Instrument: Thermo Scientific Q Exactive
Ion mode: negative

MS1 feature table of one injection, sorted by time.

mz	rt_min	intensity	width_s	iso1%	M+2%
95.010	6.72	6.6e4	7	-	-
141.071	6.72	1.4e5	5	-	-
164.035	6.72	7.4e4	49	-	-
97.041	6.72	5.4e4	99	-	-
100.946	6.73	1.2e5	114	-	-
139.051	6.75	5.4e4	94	-	-
225.008	6.76	1.2e5	23	-	-
235.182	6.76	7.3e4	15	-	-
94.952	6.76	6.2e4	4	-	-
165.056	6.78	8.4e4	17	-	-
154.940	6.79	8.4e4	30	-	-
94.951	6.79	6.8e4	17	-	-
120.987	6.79	5.0e4	31	-	-
141.082	6.79	4.2e4	2	-	-
179.038	6.82	6.0e5	10	-	-
316.036	6.82	7.8e4	43	-	-
176.984	6.82	5.2e5	170	-	-
140.963	6.82	1.6e5	2	-	-
266.079	6.82	1.1e5	12	-	-
140.986	6.82	5.8e4	168	-	-
161.036	6.82	4.4e4	151	-	-
267.072	6.82	4.2e4	13	-	-
187.134	6.83	7.9e4	14	-	-
197.057	6.83	7.2e4	22	-	-
149.024	6.83	5.5e4	191	-	-
267.091	6.84	2.1e5	14	-	-
136.026	6.84	9.4e4	12	-	-
155.063	6.84	8.2e4	17	-	-
113.036	6.84	4.8e4	175	-	-
263.046	6.85	1.1e5	17	-	-
169.062	6.85	5.4e4	23	-	-
242.176	6.86	1.2e5	6	-	-
309.102	6.86	4.3e4	5	-	-
131.071	6.86	4.5e5	13	-	-
127.015	6.86	8.4e4	10	-	-
170.082	6.86	5.6e4	12	-	-
171.103	6.87	5.1e5	47	10	-
84.009	6.87	2.5e5	11	-	-
135.045	6.87	1.3e5	1	-	-
241.047	6.87	1.2e5	46	-	-
215.061	6.87	8.0e4	6	-	-
136.015	6.87	7.7e4	18	-	-
258.056	6.87	7.6e4	11	-	-
173.118	6.87	6.9e4	6	-	-
485.092	6.87	6.3e4	4	-	-
251.038	6.87	5.9e4	5	-	-
462.088	6.87	5.2e4	4	-	-
269.140	6.87	4.6e4	7	-	-
325.166	6.87	4.4e4	10	-	-
283.051	6.87	4.2e4	2	-	-
217.012	6.87	4.1e4	8	-	-
163.015	6.87	3.9e4	22	-	-
322.078	6.87	3.8e4	12	-	-
100.004	6.87	7.8e5	7	4	-
278.057	6.87	2.4e5	5	-	-
285.207	6.87	2.0e5	5	19	-
144.975	6.87	1.3e5	10	-	-
343.213	6.87	8.6e4	4	-	-
260.035	6.87	5.6e4	5	-	-
327.218	6.87	5.4e4	6	-	-
315.218	6.87	4.7e4	5	-	-
115.999	6.87	4.2e4	6	-	-
255.124	6.87	3.8e4	29	-	-
95.025	6.88	7.3e5	11	5	-
478.390	6.88	6.3e4	4	-	-
177.040	6.88	5.4e4	30	-	-
418.354	6.88	4.9e4	4	-	-
416.375	6.89	7.5e5	4	24	5
422.328	6.89	4.6e5	4	27	-
450.359	6.89	4.4e5	4	30	-
444.406	6.89	4.1e5	4	29	-
388.344	6.89	3.1e5	4	26	-
430.390	6.89	2.7e5	4	27	-
402.359	6.89	8.3e4	4	-	-
452.339	6.89	5.9e4	3	-	-
424.308	6.89	5.1e4	3	-	-
185.046	6.89	4.9e4	17	-	-
329.197	6.89	4.4e4	9	-	-
458.422	6.89	4.3e4	4	-	-
212.068	6.89	3.8e4	4	-	-
465.145	6.89	3.8e4	5	-	-
299.223	6.89	3.8e4	2	-	-
231.087	6.89	2.0e5	9	12	-
271.192	6.89	1.8e5	6	-	-
139.015	6.89	7.2e4	11	-	-
261.134	6.89	4.0e4	17	-	-
98.025	6.90	7.6e5	12	6	-
179.038	6.90	6.4e5	3	-	-
310.047	6.90	3.1e5	5	-	-
285.126	6.90	2.6e5	7	19	-
96.970	6.90	2.6e5	24	-	-
224.068	6.90	2.2e5	10	11	-
145.014	6.90	1.8e5	13	-	-
217.072	6.90	1.7e5	10	-	-
486.453	6.90	1.1e5	4	34	-
122.025	6.90	1.0e5	122	-	-
247.082	6.90	9.8e4	12	-	-
214.029	6.90	6.8e4	13	-	-
247.051	6.90	6.2e4	4	-	-
203.129	6.90	4.5e4	16	-	-
183.012	6.90	4.3e4	7	-	-
299.150	6.90	3.8e4	19	-	-
301.202	6.90	1.1e5	6	-	-
98.967	6.90	9.2e4	20	-	-
84.020	6.90	8.0e4	15	-	-
315.182	6.90	7.5e4	12	-	-
283.028	6.90	6.9e4	5	-	-
299.187	6.90	5.3e4	24	-	-
148.061	6.90	5.2e4	30	-	-
133.051	6.90	4.4e4	30	-	-
295.086	6.90	4.1e4	11	-	-
261.098	6.90	3.8e4	15	-	-
215.056	6.91	9.6e4	13	-	-
248.035	6.91	1.3e5	14	-	-
233.103	6.91	5.1e4	21	-	-
237.041	6.92	5.5e4	11	-	-
175.025	6.92	5.1e4	14	-	-
106.041	6.93	3.4e5	2	-	-
135.031	6.93	1.4e5	9	-	-
247.119	6.93	7.6e4	13	-	-
223.025	6.93	7.5e4	26	-	-
95.011	6.93	5.8e4	10	-	-
313.202	6.93	4.1e4	9	-	-
141.070	6.93	2.8e5	7	-	-
168.999	6.94	4.3e4	27	-	-
257.176	6.94	3.0e5	18	-	-
285.098	6.94	5.3e4	13	-	-
188.905	6.94	4.8e4	119	-	-
195.030	6.95	3.7e5	55	-	-
224.166	6.95	1.3e5	10	-	-
301.166	6.95	4.8e4	28	-	-
96.960	6.95	4.2e4	17	-	-
116.044	6.97	6.8e4	21	-	-
272.922	6.97	3.9e4	74	-	-
262.929	6.97	3.8e4	25	-	-
310.935	6.97	8.5e4	61	-	-
376.907	6.97	4.5e4	36	-	-
119.076	6.98	7.8e4	12	-	-
140.955	6.98	7.0e4	4	-	-
125.900	6.99	4.6e4	8	-	-
147.020	6.99	3.8e4	39	-	-
140.963	7.00	3.3e5	7	-	-
258.179	7.01	4.7e4	13	-	-
329.161	7.03	3.9e4	55	-	-
196.033	7.03	4.1e4	54	-	-
155.064	7.04	8.0e4	29	-	-
222.937	7.06	4.9e4	36	-	-
140.964	7.07	3.6e5	8	-	-
122.061	7.09	7.0e5	13	8	-
241.145	7.11	4.4e4	61	-	-
125.900	7.11	3.8e4	7	-	-
111.031	7.12	7.4e4	26	-	-
147.963	7.12	3.9e4	54	-	-
125.900	7.14	4.7e4	5	-	-
179.038	7.15	7.5e5	14	-	-
273.171	7.15	8.1e4	28	-	-
146.909	7.15	5.9e4	18	-	-
243.160	7.16	5.0e5	27	-	-
273.067	7.16	4.3e4	22	-	-
147.023	7.17	5.3e4	18	-	-
244.163	7.18	7.4e4	21	-	-
140.963	7.19	3.6e5	6	-	-
118.993	7.19	8.6e4	24	-	-
305.057	7.20	5.9e4	20	-	-
141.070	7.20	3.5e5	14	-	-
121.072	7.20	4.9e4	38	-	-
179.038	7.22	7.7e5	19	-	-
166.051	7.23	1.2e5	38	-	-
391.298	7.23	8.5e4	41	-	-
90.028	7.23	6.9e4	71	-	-
129.005	7.23	5.7e4	78	-	-
200.023	7.23	5.3e4	51	-	-
130.061	7.24	6.1e4	56	-	-
125.900	7.24	4.3e4	6	-	-
227.165	7.26	3.8e4	177	-	-
419.329	7.27	5.2e4	40	-	-
125.900	7.27	4.3e4	6	-	-
140.964	7.27	3.7e5	8	-	-
135.045	7.27	1.5e5	28	-	-
154.940	7.27	7.8e4	9	-	-
120.987	7.27	5.0e4	18	-	-
255.197	7.27	4.8e4	54	-	-
141.071	7.29	3.6e5	3	-	-
119.077	7.29	8.7e4	29	-	-
121.072	7.29	4.9e4	13	-	-
108.046	7.30	1.3e5	17	-	-
285.171	7.31	4.9e4	32	-	-
154.941	7.33	7.4e4	4	-	-
171.020	7.34	5.0e4	72	-	-
118.995	7.35	6.1e4	4	-	-
140.963	7.36	3.9e5	2	5	-
118.993	7.36	9.7e4	2	-	-
125.900	7.39	4.4e4	4	-	-
127.001	7.39	3.4e5	61	-	-
259.155	7.39	1.1e5	44	-	-
141.069	7.40	2.9e5	3	-	-
216.902	7.40	4.2e4	28	-	-
141.071	7.42	3.8e5	2	-	-
155.063	7.42	7.3e4	13	-	-
305.023	7.42	8.0e4	49	-	-
